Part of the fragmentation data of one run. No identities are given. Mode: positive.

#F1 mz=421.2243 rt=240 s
strong (>30%): 195.030 231.066 233.080 275.126 287.128 305.136 329.177 347.186 389.197
medium (5-30%): 157.102 165.021 177.023 201.131 203.071 217.839 219.070 245.082 245.126 273.109 288.133 317.138 330.174 347.069 347.132 348.190 372.190 403.214 421.224

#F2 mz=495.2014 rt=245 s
strong (>30%): 423.147 495.202
medium (5-30%): 213.062 313.035 327.050 349.071 367.080 368.091 369.097 381.103 382.100 424.148 477.188
weak (<5%): 135.121 155.087 201.069 325.035 339.046 344.875 353.117 375.094 379.095 394.103 397.341 419.138 421.123 423.052 431.193

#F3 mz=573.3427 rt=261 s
strong (>30%): 313.181 355.191 367.189 381.241 423.257 441.264 459.272
medium (5-30%): 95.087 119.085 147.115 173.136 187.115 197.131 201.128 215.070 241.122 245.121 257.116 285.114 285.179 311.164 325.183 327.199 373.206 383.230 395.267 405.243 424.258

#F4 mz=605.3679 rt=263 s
strong (>30%): 123.116 135.118 285.180 339.198 373.205 387.219 395.262 405.228 423.234 441.260 473.288 491.295
medium (5-30%): 81.069 115.075 217.120 219.140 247.133 255.129 277.145 285.155 325.253 345.205 353.250 363.184 377.247 413.271 474.292 492.301

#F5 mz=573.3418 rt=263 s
strong (>30%): 355.189 423.255 441.272
medium (5-30%): 167.036 175.071 189.128 191.149 201.092 201.127 221.083 241.120 253.122 271.136 285.193 299.167 307.174 313.183 325.153 325.178 338.189 367.186 381.247 385.202 395.263 405.242 423.217 424.256 459.272

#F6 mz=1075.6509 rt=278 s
strong (>30%): 357.131 549.320
medium (5-30%): 358.135 481.258 550.323
weak (<5%): 421.234 482.261 551.328

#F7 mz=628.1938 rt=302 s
strong (>30%): 223.064 225.043 285.011 299.061 355.072 356.072 371.104
medium (5-30%): 91.057 149.041 167.065 168.053 207.023 208.939 227.043 266.998 269.253 281.052 283.026 297.081 300.065 331.243 339.039 341.019 359.029 372.102 429.095 430.089 445.123

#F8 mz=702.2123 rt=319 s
strong (>30%): 225.043 285.010 299.062 355.070 359.031 371.103 429.090
medium (5-30%): 73.046 91.059 149.046 164.094 167.052 223.066 227.020 239.097 267.001 268.983 281.049 283.033 286.015 297.081 300.062 341.017 356.068 357.062 360.031 372.097 445.120

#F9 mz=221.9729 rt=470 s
strong (>30%): 81.068 105.045 107.085 149.132
medium (5-30%): 79.022 79.046 84.959 90.948 91.055 95.088 103.059 105.072 106.046 109.063 115.977 120.929 122.945 123.120 132.960 135.956 148.933 152.953 154.966 162.934 164.968 177.959 180.982 205.195

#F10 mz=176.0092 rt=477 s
strong (>30%): 86.004 95.010 104.014 116.006
medium (5-30%): 76.999 95.999 107.001 125.012 146.007
weak (<5%): 77.988 86.993 87.929 95.097 97.996 105.012 116.996 118.001 134.982 160.020

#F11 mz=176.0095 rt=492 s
strong (>30%): 95.009 104.014 116.006
medium (5-30%): 76.999 77.987 86.003 95.999 107.004 125.012 137.002 146.007
weak (<5%): 75.897 87.006 99.006 102.951 106.911 109.986 110.999 115.985 118.947 137.930 147.120

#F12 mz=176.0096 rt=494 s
strong (>30%): 86.004 95.008 104.014
medium (5-30%): 86.992 116.005 117.006 125.013 146.008
weak (<5%): 76.999 79.016 86.047 86.896 89.977 94.982 95.995 96.024 97.013 100.981 102.952 103.860 105.016 107.992 118.946

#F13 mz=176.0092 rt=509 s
strong (>30%): 86.006 95.009 104.013
medium (5-30%): 74.011 76.998 86.992 107.990 108.995 116.005 146.008
weak (<5%): 96.008 97.994 105.941 117.004 130.024

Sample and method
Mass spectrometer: Maxis II HD Bruker q-TOF
Material: 3-(1-carboxyethenoxy)benzoic acid
Run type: standard
Project: NIH NGC Natural Products 2406 Standards analyzed by untargeted LC-MS/MS in positive ionization mode - part 1
